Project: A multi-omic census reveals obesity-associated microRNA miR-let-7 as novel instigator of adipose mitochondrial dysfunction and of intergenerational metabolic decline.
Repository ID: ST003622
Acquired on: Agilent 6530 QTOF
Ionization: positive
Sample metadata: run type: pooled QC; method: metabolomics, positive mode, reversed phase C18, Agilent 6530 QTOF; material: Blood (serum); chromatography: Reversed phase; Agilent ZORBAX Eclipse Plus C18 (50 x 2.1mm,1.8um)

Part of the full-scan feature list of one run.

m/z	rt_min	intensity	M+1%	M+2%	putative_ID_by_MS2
245.0747	0.95	5.1e3	-	-
137.0708	0.95	2.7e3	-	-
323.0023	0.95	2.5e3	-	-
162.1127	0.96	2.0e5	8	-	C7H16NO3+
193.1545	0.96	1.1e4	-	-
241.1026	0.96	5.8e3	-	-
376.9286	0.96	4.7e3	-	-
223.0926	0.96	9.7e3	-	-
279.1915	0.96	6.7e3	-	-
151.1445	0.96	3.9e3	-	-
263.0759	0.96	2.3e3	-	-
61.0406	0.97	1.9e5	2	-
184.0942	0.97	1.8e4	9	-
257.1477	0.97	1.3e4	16	-
114.0665	0.97	1.0e4	-	-
200.0686	0.97	2.3e3	-	-
157.0957	0.97	2.2e3	-	-
154.0586	0.97	3.7e4	-	-
203.1480	0.97	2.7e4	-	-
170.0320	0.97	1.6e4	6	-
164.0932	0.97	1.5e4	-	-
136.0488	0.97	1.3e4	-	-
281.1716	0.97	7.6e3	14	-
427.0953	0.97	5.9e3	18	-
83.0216	0.97	4.6e3	-	-
449.0763	0.97	3.7e3	18	-
90.0557	0.97	3.5e3	-	-
471.0574	0.97	2.3e3	-	-
132.0771	0.98	3.0e5	5	-
116.0709	0.98	8.4e4	7	-
104.0708	0.98	4.0e3	-	-
138.0534	0.98	3.4e3	-	-
176.0419	0.98	2.1e3	-	-
276.1198	0.98	2.0e3	-	-
146.1174	1.02	2.2e4	-	-
147.1094	1.02	5.9e3	-	-
70.0661	1.02	4.8e3	-	-
64.0166	1.06	3.1e4	-	-
164.9240	1.06	4.2e3	-	-
206.8949	1.06	2.1e3	-	-
348.0706	1.10	3.3e4	-	-
142.9438	1.10	3.3e3	-	-
90.9771	1.10	2.6e3	-	-
132.9873	1.14	1.3e4	-	-
364.0664	1.14	1.0e4	-	-
118.0868	1.17	1.4e6	6	-
149.0930	1.17	1.1e4	-	-
134.0811	1.21	3.8e4	-	-
130.0860	1.21	2.0e4	-	-
115.0502	1.21	6.9e3	-	-
90.0553	1.21	3.0e3	-	-
280.1396	1.25	2.2e4	15	-
112.0507	1.25	2.0e4	-	-
158.9614	1.25	2.4e3	-	-
189.0863	1.25	2.1e3	-	-
205.1261	1.29	7.2e4	-	-
145.0490	1.29	5.4e3	-	-
165.0131	1.29	2.7e3	-	-
135.0028	1.33	2.2e4	-	-
102.0557	1.33	4.1e3	-	-
85.0289	1.33	3.7e3	-	-
172.9585	1.33	2.4e3	-	-
215.0169	1.37	3.7e5	7	-
236.9987	1.37	2.5e4	-	-
159.0273	1.37	2.0e4	-	-
184.0588	1.37	1.7e4	-	-
144.0650	1.37	6.0e3	-	-
138.0492	1.37	3.3e3	-	-
126.0182	1.37	2.4e3	-	-
308.0841	1.45	4.7e4	-	-
262.1293	1.45	1.5e4	-	-
202.1181	1.45	8.5e3	-	-
130.0500	1.47	2.4e5	6	-
84.0451	1.47	7.5e3	-	-
154.0462	1.51	6.8e3	-	-
162.0744	1.51	4.0e3	-	-
174.0335	1.51	2.4e3	-	-
140.0681	1.55	6.7e3	9	-
267.0596	1.55	4.5e3	-	-
136.0500	1.55	2.4e3	-	-
248.1497	1.59	7.2e4	13	-
344.1337	1.59	6.9e3	-	-
339.1551	1.63	1.5e5	17	-
226.0455	1.65	3.7e3	-	-
233.1129	1.65	2.7e3	-	-
258.1084	1.65	2.4e3	-	-
179.9906	1.69	2.2e3	-	-
189.0732	1.73	6.0e3	-	-
172.9567	1.74	3.8e3	14	-
156.9808	1.74	2.1e3	-	-
132.1022	1.78	1.5e6	7	-	C6H14NO2+
86.0971	1.78	3.1e5	5	-	C5H12N+
213.9798	1.78	1.8e4	-	-
101.0234	1.78	1.3e4	-	-
162.9976	1.78	1.2e4	-	-
339.1553	1.80	7.5e4	18	-
147.0756	1.80	4.1e3	-	-
269.1064	1.84	5.4e4	-	-
136.0614	1.84	3.5e4	-	-
61.0084	1.84	3.4e3	-	-
